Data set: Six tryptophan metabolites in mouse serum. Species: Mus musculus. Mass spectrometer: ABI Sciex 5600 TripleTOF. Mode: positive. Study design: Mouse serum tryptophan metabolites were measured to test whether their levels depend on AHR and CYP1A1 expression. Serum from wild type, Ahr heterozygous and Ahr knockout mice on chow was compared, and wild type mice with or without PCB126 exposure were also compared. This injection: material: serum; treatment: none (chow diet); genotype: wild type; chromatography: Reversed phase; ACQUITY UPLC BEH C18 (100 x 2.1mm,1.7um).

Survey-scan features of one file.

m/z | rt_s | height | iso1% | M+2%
351.212 | 751 | 3.2e2 | - | -
217.104 | 751 | 2.7e2 | - | -
123.079 | 751 | 1.9e2 | - | -
281.171 | 754 | 1.1e3 | - | -
353.229 | 754 | 7.7e2 | - | -
213.109 | 754 | 5.1e2 | - | -
118.085 | 754 | 4.0e2 | - | -
223.169 | 754 | 3.7e2 | - | -
603.290 | 754 | 3.7e2 | - | -
293.172 | 754 | 3.6e2 | - | -
337.198 | 754 | 2.8e2 | - | -
373.220 | 754 | 2.1e2 | - | -
321.203 | 754 | 1.9e2 | - | -
233.114 | 754 | 1.8e2 | - | -
249.185 | 754 | 1.4e2 | - | -
463.307 | 756 | 1.1e3 | - | -
305.172 | 756 | 5.0e2 | - | -
392.226 | 756 | 3.8e2 | - | -
381.224 | 756 | 3.7e2 | - | -
239.161 | 756 | 3.0e2 | - | -
275.161 | 756 | 2.3e2 | - | -
579.350 | 759 | 6.3e2 | - | -
557.337 | 759 | 5.7e2 | - | -
535.322 | 759 | 5.5e2 | - | -
277.141 | 759 | 5.3e2 | - | -
623.372 | 759 | 4.0e2 | - | -
598.885 | 759 | 3.9e2 | - | -
335.124 | 759 | 3.7e2 | - | -
621.298 | 759 | 3.7e2 | - | -
313.140 | 759 | 3.2e2 | - | -
495.309 | 759 | 3.1e2 | - | -
532.844 | 759 | 2.8e2 | - | -
307.187 | 759 | 2.7e2 | - | -
263.163 | 759 | 2.1e2 | - | -
480.309 | 759 | 2.0e2 | - | -
150.128 | 759 | 1.5e2 | - | -
455.313 | 762 | 7.2e2 | - | -
390.282 | 762 | 7.1e2 | - | -
503.290 | 762 | 4.3e2 | - | -
392.280 | 762 | 4.2e2 | - | -
